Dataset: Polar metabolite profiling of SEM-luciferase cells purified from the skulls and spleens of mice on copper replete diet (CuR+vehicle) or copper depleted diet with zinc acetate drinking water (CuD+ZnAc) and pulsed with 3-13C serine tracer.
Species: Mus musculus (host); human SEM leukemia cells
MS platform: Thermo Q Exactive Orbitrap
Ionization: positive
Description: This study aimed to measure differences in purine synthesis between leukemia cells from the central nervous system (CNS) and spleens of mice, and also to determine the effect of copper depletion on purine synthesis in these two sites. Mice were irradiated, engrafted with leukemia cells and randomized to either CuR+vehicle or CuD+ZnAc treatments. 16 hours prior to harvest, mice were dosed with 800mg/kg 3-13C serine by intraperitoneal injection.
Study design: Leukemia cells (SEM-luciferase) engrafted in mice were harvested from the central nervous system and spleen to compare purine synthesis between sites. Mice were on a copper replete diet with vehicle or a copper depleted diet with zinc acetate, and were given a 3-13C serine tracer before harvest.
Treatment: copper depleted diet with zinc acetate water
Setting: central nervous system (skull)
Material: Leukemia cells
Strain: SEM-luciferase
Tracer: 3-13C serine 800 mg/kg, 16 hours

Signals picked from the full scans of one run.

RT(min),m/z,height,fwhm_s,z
4.03,109.101,1.8e5,39,-
4.03,736.400,1.7e5,11,-
4.03,132.065,1.6e5,18,-
4.03,489.332,1.4e5,16,-
4.03,163.147,1.4e5,7,-
4.03,286.088,1.3e5,7,-
4.04,432.255,9.6e5,16,-
4.04,216.192,1.5e5,20,-
4.04,151.096,1.3e5,17,-
4.06,476.277,1.1e6,16,1
4.06,604.319,3.8e5,16,-
4.06,282.269,2.3e5,72,-
4.06,810.026,1.9e5,14,-
4.06,496.310,1.9e5,13,-
4.06,152.070,1.7e5,15,-
4.06,653.381,1.2e5,11,-
4.08,112.050,3.3e5,21,-
4.08,417.974,2.5e5,76,-
4.08,90.107,2.3e5,81,-
4.08,389.238,1.9e5,11,-
4.08,337.315,1.9e5,76,-
4.08,164.073,1.8e5,33,-
4.08,85.027,1.8e5,11,-
4.08,145.985,1.7e5,33,-
4.08,366.986,1.6e5,10,-
4.08,772.554,1.4e5,32,-
4.08,142.086,1.2e5,9,-
4.10,414.007,6.4e5,73,-
4.10,379.953,3.8e5,58,-
4.10,204.109,2.6e5,6,-
4.10,371.208,2.0e5,26,-
4.10,413.754,1.7e5,30,-
4.10,234.144,1.4e5,9,-
4.10,222.119,1.4e5,7,-
4.10,139.050,1.3e5,17,-
4.12,255.037,1.2e6,7,-
4.12,73.076,6.4e5,9,-
4.12,148.096,5.0e5,28,-
4.12,516.268,4.0e5,17,-
4.12,256.257,2.7e5,71,-
4.12,433.258,2.2e5,17,-
4.12,116.143,1.7e5,26,-
4.12,180.101,1.7e5,24,-
4.12,219.054,1.6e5,22,-
4.12,345.215,1.4e5,9,-
4.14,413.946,3.9e5,58,-
4.14,201.086,3.0e5,23,-
4.14,240.191,1.5e5,21,-
4.14,290.259,1.5e5,13,-
4.14,271.087,1.2e5,15,-
4.16,380.945,2.4e5,24,-
4.16,754.539,1.4e5,11,-
4.16,556.408,1.4e5,17,-
4.16,231.093,1.3e5,14,-
4.18,168.065,1.9e5,22,-
4.18,284.285,1.7e5,39,-
4.18,115.086,1.7e5,19,-
4.18,133.079,1.5e5,10,-
4.20,242.207,1.8e5,47,-
4.20,428.223,1.5e5,15,-
4.22,132.096,5.3e5,11,-
4.22,368.406,1.6e5,19,-
4.22,112.075,1.4e5,10,-
4.22,200.127,1.3e5,9,-
4.24,414.021,3.5e5,39,-
4.24,205.119,3.2e5,8,-
4.24,142.062,2.1e5,11,-
4.24,512.383,1.7e5,24,-
4.24,419.090,1.4e5,11,-
4.25,204.110,9.3e5,13,-
4.25,85.028,5.8e5,11,-
4.25,171.076,5.2e5,78,-
4.25,204.106,3.7e5,22,-
4.25,90.108,3.2e5,78,-
4.25,204.137,2.8e5,13,-
4.25,814.941,1.9e5,41,-
4.25,179.063,1.8e5,33,-
4.25,172.060,1.3e5,9,-
4.27,255.037,5.5e5,8,-
4.27,136.075,2.1e5,24,-
4.27,103.500,2.0e5,76,-
4.27,138.054,1.9e5,18,-
4.27,421.313,1.4e5,9,-
4.27,186.148,1.2e5,6,-
4.29,173.091,5.3e5,24,-
4.29,204.201,2.6e5,24,-
4.29,395.973,1.6e5,30,-
4.29,149.063,1.5e5,15,-
4.29,489.332,1.5e5,15,-
4.29,724.495,1.4e5,8,-
4.29,334.296,1.4e5,7,-
4.31,204.113,9.6e5,23,-
4.31,102.091,2.0e5,30,-
4.31,414.207,1.8e5,25,-
4.31,543.998,1.7e5,22,-
4.31,384.291,1.3e5,9,-
4.33,150.058,3.7e5,14,-
4.35,121.084,1.6e6,11,-
4.35,144.101,1.2e6,33,-
4.35,85.028,6.6e5,15,-
4.35,145.049,3.9e5,19,-
4.35,255.200,2.1e5,86,-
4.35,773.592,1.5e5,39,-
4.35,136.111,1.3e5,15,-
4.35,769.561,1.2e5,8,-
4.37,134.106,4.8e5,30,-
4.37,376.240,1.6e5,19,-
4.37,155.106,1.5e5,8,-
4.37,103.955,1.4e5,14,-
4.39,132.142,2.4e5,29,-
4.39,162.112,1.9e5,17,-
4.39,204.102,1.6e5,21,-
4.39,214.069,1.4e5,19,-
4.39,132.110,1.3e5,11,-
4.41,202.070,5.4e5,17,-
4.41,173.128,5.0e5,26,-
4.41,192.065,2.7e5,24,-
4.41,142.086,1.3e5,11,-
4.43,182.080,1.9e5,22,-
4.43,182.190,1.2e5,15,-
4.45,131.162,1.0e6,118,-
4.45,141.065,6.1e5,19,-
4.45,144.065,3.9e5,31,-
4.45,368.406,1.7e5,7,-
4.45,215.064,1.6e5,8,-
4.45,98.096,1.3e5,7,-
4.46,146.980,1.5e6,50,-
4.46,209.090,9.2e5,23,-
4.46,345.070,7.1e5,5,-
4.46,255.037,6.8e5,9,-
4.46,205.119,5.6e5,18,-
4.46,204.134,5.2e5,22,-
4.46,407.162,3.9e5,5,-
4.46,204.042,3.3e5,26,-
4.46,138.121,2.2e5,31,-
4.46,350.289,2.2e5,17,-
4.46,75.055,1.7e5,110,-
4.46,123.080,1.3e5,8,-
4.48,398.955,8.3e5,6,-
4.48,192.086,7.5e5,18,-
4.48,138.115,7.5e5,37,-
4.48,271.030,6.2e5,15,-
4.48,420.127,4.1e5,10,-
4.48,114.054,3.6e5,16,-
4.48,364.971,3.1e5,26,-
4.48,221.089,2.6e5,16,-
4.48,136.021,2.2e5,58,-
4.48,158.096,2.2e5,84,-
4.48,266.080,1.8e5,10,-
4.48,109.101,1.5e5,11,-
4.48,152.070,1.4e5,15,-
4.50,162.075,1.1e6,17,-
4.50,204.111,1.1e6,19,-
4.50,228.095,1.1e6,11,-
4.50,201.051,5.6e5,7,-
4.50,132.061,2.4e5,33,-
4.50,167.081,2.2e5,29,-
4.50,207.129,1.6e5,22,-
4.50,283.181,1.6e5,37,-
4.50,124.039,1.5e5,17,-
4.52,528.040,1.3e6,36,1
4.52,830.876,5.3e5,23,-
4.52,283.029,3.9e5,16,-
4.52,696.987,3.8e5,10,-
4.52,217.094,2.8e5,13,-
4.52,298.085,2.2e5,19,-
4.52,186.112,2.2e5,17,-
4.52,204.045,2.1e5,22,-
4.52,295.142,1.8e5,39,-
4.52,90.657,1.2e5,9,-
4.54,337.017,1.3e6,15,1
4.54,122.071,4.1e5,7,-
4.54,319.007,3.2e5,9,-
4.54,350.994,3.2e5,14,-
4.54,227.136,2.9e5,24,-
4.54,250.068,2.6e5,8,-
4.54,111.055,2.2e5,27,-
4.54,284.089,2.0e5,8,-
4.54,347.081,1.8e5,8,-
4.54,747.539,1.8e5,24,-
4.54,187.180,1.7e5,14,-
4.54,254.205,1.3e5,15,-
4.56,564.325,6.0e5,23,1
4.56,621.406,3.5e5,24,-
4.56,151.096,2.5e5,7,-
4.56,794.516,2.5e5,10,-
4.56,774.569,1.7e5,15,-
4.56,87.623,1.6e5,36,-
4.56,370.313,1.2e5,11,-
4.56,84.619,1.2e5,14,-
4.58,450.907,1.4e6,41,-
4.58,248.143,1.1e6,16,1
4.58,90.547,4.5e5,24,-
4.58,830.426,3.8e5,30,-
4.58,168.011,3.5e5,27,-
4.58,269.080,3.1e5,17,-
4.58,543.998,2.7e5,21,-
4.58,813.652,2.5e5,9,-
4.58,709.458,2.1e5,21,-
4.58,194.117,1.9e5,24,-
